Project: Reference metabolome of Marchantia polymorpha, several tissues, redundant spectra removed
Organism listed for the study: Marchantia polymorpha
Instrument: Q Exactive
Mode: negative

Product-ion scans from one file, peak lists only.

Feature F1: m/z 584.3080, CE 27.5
{"mz_values": [61.9869], "intensity_values": [100.0]}

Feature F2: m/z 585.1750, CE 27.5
{"mz_values": [243.1024, 57.0332, 99.0438, 125.0230, 121.0282, 122.0362, 387.1452, 101.0230, 242.0949, 96.9585, 549.1999, 447.1669, 405.1534, 228.0774], "intensity_values": [100.0, 27.5, 23.7, 16.2, 14.1, 11.2, 8.5, 7.8, 7.8, 5.7, 5.3, 3.9, 3.0, 2.7]}

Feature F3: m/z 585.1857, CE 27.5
{"mz_values": [96.9587, 79.9560], "intensity_values": [100.0, 2.4]}

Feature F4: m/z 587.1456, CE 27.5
{"mz_values": [116.9272, 96.9587, 98.9545, 587.1443, 99.9243, 226.9636, 115.9193, 98.9628, 97.9582, 99.0438, 492.2812, 100.9324, 551.1241, 59.0124], "intensity_values": [100.0, 79.4, 38.4, 30.8, 14.6, 9.8, 8.3, 6.2, 4.1, 4.1, 4.0, 3.2, 3.1, 2.8]}

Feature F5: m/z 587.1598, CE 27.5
{"mz_values": [245.0430, 152.9948, 78.9576, 171.0055, 96.9682], "intensity_values": [100.0, 50.2, 43.0, 20.9, 4.1]}

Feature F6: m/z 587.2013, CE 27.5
{"mz_values": [96.9587, 489.2339], "intensity_values": [100.0, 2.3]}

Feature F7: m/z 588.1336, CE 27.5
{"mz_values": [120.0111, 423.1245, 395.1302, 107.0489, 121.0279, 541.4974, 96.9590, 229.0843, 301.3241, 280.9903, 213.8441, 140.0728], "intensity_values": [100.0, 64.5, 6.0, 3.4, 3.3, 2.7, 2.6, 2.6, 2.6, 2.3, 2.2, 2.0]}

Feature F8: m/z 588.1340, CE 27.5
{"mz_values": [120.0112, 423.1243, 395.1284, 121.0282, 107.0489, 211.0391, 96.9587, 467.1127, 306.0778, 210.0320, 272.0849, 182.0364, 379.1325, 542.9992], "intensity_values": [100.0, 64.9, 8.0, 6.1, 5.7, 3.9, 3.5, 3.4, 2.8, 2.7, 2.4, 2.2, 2.1, 2.1]}

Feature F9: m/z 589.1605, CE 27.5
{"mz_values": [116.9272, 96.9587, 98.9545, 589.1600, 99.9243, 115.9193, 226.9647, 98.9628, 100.9323, 114.9474, 97.9580, 553.1387, 182.9747, 99.0438], "intensity_values": [100.0, 66.5, 34.7, 34.4, 11.9, 9.2, 6.3, 5.4, 3.8, 2.9, 2.6, 2.5, 2.4, 2.1]}

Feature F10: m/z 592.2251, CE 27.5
{"mz_values": [61.9869, 99.0438, 59.0124, 57.0331, 529.2295, 125.0232, 101.0230, 205.1229, 73.0281, 71.0124, 89.0229, 113.0230, 161.0447, 123.0439], "intensity_values": [100.0, 58.5, 39.5, 38.9, 38.9, 32.6, 32.2, 20.9, 18.2, 11.8, 11.2, 8.6, 7.2, 6.4]}

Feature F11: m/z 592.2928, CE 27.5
{"mz_values": [96.9587, 78.9576, 96.9207], "intensity_values": [100.0, 3.5, 2.3]}

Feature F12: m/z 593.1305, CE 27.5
{"mz_values": [121.0282, 209.0450, 593.1306, 549.1036, 165.0183, 505.1145, 181.0650, 197.0604], "intensity_values": [100.0, 47.2, 9.0, 6.1, 4.4, 2.6, 2.3, 2.2]}

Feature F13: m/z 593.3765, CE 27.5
{"mz_values": [277.1226, 146.0814, 593.3726, 296.2951, 356.2990, 557.3962, 217.1201, 297.2792, 130.0320, 70.0284, 255.2332, 71.0488, 295.2340, 78.9573], "intensity_values": [100.0, 36.2, 17.9, 12.1, 10.6, 10.0, 7.9, 7.9, 6.4, 5.4, 5.3, 4.2, 4.0, 3.8]}

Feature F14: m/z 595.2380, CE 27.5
{"mz_values": [225.0377, 57.0332, 99.0439, 59.0124, 139.0367, 255.0478, 101.0228, 513.2343, 125.0232, 285.0598, 73.0280, 181.0475, 153.0523, 123.0436], "intensity_values": [100.0, 23.4, 21.0, 19.2, 16.3, 14.8, 14.5, 13.1, 12.5, 12.4, 11.6, 10.9, 10.0, 6.9]}

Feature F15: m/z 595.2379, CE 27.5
{"mz_values": [225.0376, 99.0437, 59.0124, 57.0331, 101.0231, 255.0485, 139.0364, 181.0477, 153.0526, 125.0232, 73.0281, 513.2332, 285.0594, 71.0124], "intensity_values": [100.0, 28.1, 25.2, 22.4, 21.4, 17.5, 17.3, 17.2, 16.3, 14.9, 10.8, 10.4, 8.9, 8.8]}

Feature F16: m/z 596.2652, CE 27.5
{"mz_values": [306.0766, 143.0450, 128.0340, 272.0892, 254.0782, 160.0062, 74.0233, 58.0283, 179.0453, 61.9869, 321.0724, 129.1709, 99.0548, 107.0309], "intensity_values": [100.0, 38.9, 33.1, 20.7, 16.5, 12.3, 11.8, 8.2, 8.0, 7.4, 7.4, 6.5, 5.7, 5.3]}

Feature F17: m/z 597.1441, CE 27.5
{"mz_values": [537.1236, 477.1025, 495.1122, 461.1361, 439.1574, 538.1279, 121.0286, 226.0641, 449.1083, 539.1039, 459.0912, 478.1088, 285.0455, 385.0426], "intensity_values": [100.0, 75.5, 16.2, 8.6, 6.9, 6.7, 5.1, 4.9, 4.6, 4.0, 3.9, 3.3, 2.7, 2.4]}

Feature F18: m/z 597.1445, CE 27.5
{"mz_values": [537.1232, 477.1021, 495.1130, 459.0920, 539.1010, 538.1270, 107.0489, 121.0282, 449.1064, 478.1022, 461.1354, 509.0933, 439.1557, 285.0484], "intensity_values": [100.0, 71.1, 16.5, 7.1, 6.2, 5.3, 4.9, 4.7, 4.6, 4.5, 4.4, 4.1, 4.0, 2.5]}

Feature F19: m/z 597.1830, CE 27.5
{"mz_values": [123.0439, 597.1832, 245.0818, 81.0331, 121.0282, 122.0361, 553.1924, 271.0613], "intensity_values": [100.0, 65.7, 24.7, 15.2, 5.3, 3.6, 3.0, 2.2]}

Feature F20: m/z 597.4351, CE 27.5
{"mz_values": [287.2228, 597.4353, 72.9916, 75.0073, 325.1858, 211.2060, 241.2169], "intensity_values": [100.0, 62.9, 31.1, 27.3, 4.9, 2.1, 2.0]}

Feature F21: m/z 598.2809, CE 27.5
{"mz_values": [272.0890, 143.0450, 128.0341, 254.0784, 598.2784, 99.0549, 74.0234, 210.0884, 179.0459, 58.0284, 86.0234, 102.0547, 146.0450, 135.0556], "intensity_values": [100.0, 96.5, 65.7, 46.9, 37.0, 26.5, 23.8, 20.9, 19.9, 11.8, 11.6, 9.0, 8.0, 5.6]}

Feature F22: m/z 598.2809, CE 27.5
{"mz_values": [306.0767, 143.0451, 128.0341, 272.0890, 160.0063, 254.0782, 99.0550, 74.0234, 179.0452, 210.0878, 598.2833, 288.0662, 86.0233, 177.0332], "intensity_values": [100.0, 65.7, 46.3, 33.7, 18.7, 18.4, 16.5, 15.8, 14.8, 11.9, 11.0, 10.9, 7.5, 6.9]}

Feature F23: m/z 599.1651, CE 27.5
{"mz_values": [96.9587], "intensity_values": [100.0]}

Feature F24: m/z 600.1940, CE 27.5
{"mz_values": [61.9869], "intensity_values": [100.0]}

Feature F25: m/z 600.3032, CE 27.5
{"mz_values": [61.9869, 472.2796], "intensity_values": [100.0, 2.2]}

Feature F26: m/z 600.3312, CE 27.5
{"mz_values": [301.2174, 526.2941, 59.0124, 257.2276, 78.9576, 242.0797, 168.0419, 152.9949, 203.1798, 302.2202], "intensity_values": [100.0, 45.7, 32.8, 14.0, 11.4, 6.0, 3.8, 3.3, 2.5, 2.4]}

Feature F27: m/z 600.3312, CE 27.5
{"mz_values": [526.2939, 301.2173, 78.9576, 59.0124, 224.0689, 257.2272, 152.9950, 168.0422, 242.0789, 527.2969, 302.2198, 203.1804], "intensity_values": [100.0, 76.2, 40.4, 38.3, 19.7, 12.5, 8.1, 7.5, 6.1, 4.3, 2.8, 2.5]}

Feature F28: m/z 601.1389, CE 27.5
{"mz_values": [96.9682, 78.9576, 259.0225, 601.1394, 138.9790, 199.0005, 168.9897], "intensity_values": [100.0, 47.0, 36.2, 3.6, 3.5, 2.7, 2.0]}

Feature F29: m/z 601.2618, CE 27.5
{"mz_values": [59.0124, 601.2618, 101.0230, 457.2194, 73.0280, 57.0332, 71.0124, 99.0438, 499.2296, 89.0229, 113.0230, 557.2726, 83.0124, 119.0336], "intensity_values": [100.0, 89.9, 63.6, 54.9, 47.4, 41.2, 40.9, 40.6, 35.6, 32.2, 20.1, 16.2, 13.9, 13.6]}

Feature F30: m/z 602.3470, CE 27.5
{"mz_values": [528.3095, 303.2330, 59.0124, 78.9576, 224.0689, 168.0421, 259.2434, 152.9951, 242.0788, 61.9869, 194.9533], "intensity_values": [100.0, 90.2, 32.9, 29.8, 15.2, 7.5, 6.5, 6.0, 2.5, 2.2, 2.0]}
